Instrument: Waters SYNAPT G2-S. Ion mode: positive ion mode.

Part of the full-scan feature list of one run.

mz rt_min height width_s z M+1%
721.496 23.22 4.2e2 11 - -
530.523 23.22 4.2e2 11 - -
753.226 23.23 4.4e2 7 - -
256.962 23.26 4.5e2 4 - -
837.220 23.27 4.5e2 6 - -
364.312 23.27 4.0e2 4 - -
182.078 23.33 5.0e2 10 - -
947.265 23.33 4.9e2 7 - -
1021.280 23.33 4.3e2 12 - -
240.228 23.43 6.8e2 15 - -
332.298 23.43 4.5e2 18 - -
332.945 23.44 5.3e2 1 - -
286.306 23.44 4.1e2 2 - -
1059.280 23.44 6.1e2 1 - -
269.097 23.45 6.5e2 4 - -
429.082 23.45 4.2e2 4 - -
551.623 23.45 6.9e2 14 - -
488.503 23.45 6.0e2 4 - -
376.352 23.45 6.0e2 2 - -
984.271 23.47 6.7e2 2 - -
215.253 23.48 5.1e2 23 - -
688.188 23.48 8.1e2 23 - -
614.173 23.48 4.2e2 9 - -
488.499 23.48 6.9e2 7 - -
1133.290 23.48 4.4e2 7 - -
111.090 23.49 5.3e2 12 - -
752.213 23.50 5.2e2 7 - -
515.227 23.60 5.5e2 20 - -
947.270 23.62 6.6e2 2 - -
874.260 23.62 4.0e2 3 1 66
269.098 23.64 4.1e2 7 - -
1132.309 23.65 6.5e2 2 - -
253.114 23.65 4.3e2 7 - -
948.275 23.65 5.4e2 7 1 69
488.500 23.65 4.4e2 4 - -
873.252 23.65 3.9e2 27 - -
538.155 23.66 7.2e2 23 - -
340.705 23.66 4.0e2 21 - -
911.242 23.67 4.6e2 7 - -
542.559 23.67 4.2e2 3 - -
356.065 23.69 4.6e2 4 - -
910.254 23.71 4.2e2 6 - -
80.947 23.73 5.9e2 10 - -
332.916 23.73 4.0e2 10 - -
762.194 23.78 4.9e2 9 - -
332.299 23.78 4.1e2 4 - -
766.251 23.78 4.0e2 7 - -
215.252 23.78 4.0e2 8 - -
687.176 23.82 4.5e2 7 1 60
346.339 23.83 4.7e2 4 - -
332.970 23.88 4.5e2 5 - -
1131.313 23.88 4.0e2 4 - -
488.502 23.88 4.5e2 7 - -
984.243 23.88 3.9e2 4 - -
551.622 23.89 7.1e2 3 - -
985.256 23.89 4.2e2 6 - -
1132.293 23.90 6.9e2 15 - -
1059.271 23.90 4.9e2 9 - -
530.520 23.90 4.4e2 8 - -
332.937 23.90 4.1e2 3 - -
911.240 23.90 4.4e2 16 - -
376.351 23.93 5.2e2 36 - -
253.115 23.93 4.1e2 7 - -
1058.270 23.93 7.5e2 1 - -
269.094 23.93 5.5e2 23 - -
614.168 23.93 4.0e2 14 - -
837.222 23.93 5.0e2 5 - -
388.387 23.94 7.8e2 11 - -
343.290 23.94 3.9e2 7 - -
515.229 23.94 4.9e2 4 - -
268.259 23.94 4.3e2 10 - -
1058.285 23.95 6.3e2 4 - -
910.243 23.96 7.7e2 8 - -
149.024 23.96 5.0e2 6 - -
947.270 24.00 8.1e2 7 1 64
873.255 24.00 7.7e2 7 - -
488.506 24.00 5.0e2 10 - -
170.127 24.00 4.6e2 13 - -
875.248 24.00 4.3e2 3 1 59
538.160 24.01 4.3e2 9 - -
333.056 24.06 4.5e2 6 - -
340.707 24.07 4.6e2 5 - -
836.230 24.09 7.1e2 4 - -
240.229 24.09 8.1e2 2 - -
80.947 24.09 6.2e2 12 - -
269.095 24.10 6.1e2 7 - -
542.555 24.10 5.5e2 6 - -
280.092 24.10 5.9e2 5 - -
515.225 24.11 4.5e2 3 - -
96.921 24.11 7.1e2 13 - -
516.525 24.11 5.0e2 4 - -
332.857 24.11 4.4e2 3 - -
333.016 24.11 4.2e2 4 - -
763.209 24.12 4.5e2 6 - -
182.078 24.15 5.2e2 9 - -
335.338 24.16 6.5e2 3 - -
332.904 24.16 4.8e2 4 - -
874.254 24.16 4.4e2 10 - -
281.045 24.17 6.0e2 5 - -
516.238 24.18 4.0e2 7 - -
